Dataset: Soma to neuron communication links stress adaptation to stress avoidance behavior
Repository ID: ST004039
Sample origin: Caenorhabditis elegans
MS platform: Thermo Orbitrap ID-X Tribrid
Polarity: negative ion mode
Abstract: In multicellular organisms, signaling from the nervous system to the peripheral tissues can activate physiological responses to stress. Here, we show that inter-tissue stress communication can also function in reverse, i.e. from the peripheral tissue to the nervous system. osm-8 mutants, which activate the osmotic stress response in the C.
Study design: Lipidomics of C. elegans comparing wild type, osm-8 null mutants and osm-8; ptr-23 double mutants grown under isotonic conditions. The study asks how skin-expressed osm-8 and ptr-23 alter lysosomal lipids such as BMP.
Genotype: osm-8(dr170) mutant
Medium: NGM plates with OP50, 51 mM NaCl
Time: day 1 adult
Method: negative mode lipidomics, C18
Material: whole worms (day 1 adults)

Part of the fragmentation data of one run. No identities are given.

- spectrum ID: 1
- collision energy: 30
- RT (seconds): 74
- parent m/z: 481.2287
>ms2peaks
    59.014:81
    65.495:55
    67.731:57
    68.567:46
    87.009:100
    104.210:44
    112.196:57
    354.218:60

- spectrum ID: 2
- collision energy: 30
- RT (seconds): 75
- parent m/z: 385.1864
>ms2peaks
    59.014:100
    87.121:34
    113.061:43
    225.008:39
    293.072:44
    367.091:87

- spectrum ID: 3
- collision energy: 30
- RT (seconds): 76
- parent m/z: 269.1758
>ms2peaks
    72.993:47
    269.176:100

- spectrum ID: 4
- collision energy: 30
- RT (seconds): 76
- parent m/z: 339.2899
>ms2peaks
    59.014:15
    237.823:11
    263.204:13
    307.130:10
    339.294:100

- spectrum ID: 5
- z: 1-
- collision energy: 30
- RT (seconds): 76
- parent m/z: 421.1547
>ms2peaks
    56.718:100
    137.533:100
    154.779:98

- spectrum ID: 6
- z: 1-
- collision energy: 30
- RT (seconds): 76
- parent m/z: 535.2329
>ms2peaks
    61.988:100
    121.029:67
    122.033:34
    145.990:33
    281.249:60

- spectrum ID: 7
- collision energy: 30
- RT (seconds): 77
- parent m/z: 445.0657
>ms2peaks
    59.014:100
    353.036:3
    355.168:42
    385.178:27
    427.057:6

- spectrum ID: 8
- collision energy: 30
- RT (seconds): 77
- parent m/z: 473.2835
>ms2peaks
    59.014:100
    473.283:3

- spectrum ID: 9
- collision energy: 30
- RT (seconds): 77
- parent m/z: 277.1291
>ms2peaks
    59.014:100
    217.109:56
    253.726:36

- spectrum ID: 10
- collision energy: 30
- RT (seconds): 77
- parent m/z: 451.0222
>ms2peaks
    61.988:56
    87.009:50
    110.978:48
    284.975:54
    358.996:79
    433.013:100

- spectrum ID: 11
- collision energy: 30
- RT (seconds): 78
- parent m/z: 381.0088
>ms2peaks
    75.347:20
    80.682:18
    102.152:17
    217.002:100
    292.519:22

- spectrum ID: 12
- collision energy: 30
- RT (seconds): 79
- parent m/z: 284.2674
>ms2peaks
    59.014:16
    78.014:9
    87.009:15
    188.919:9
    284.267:100
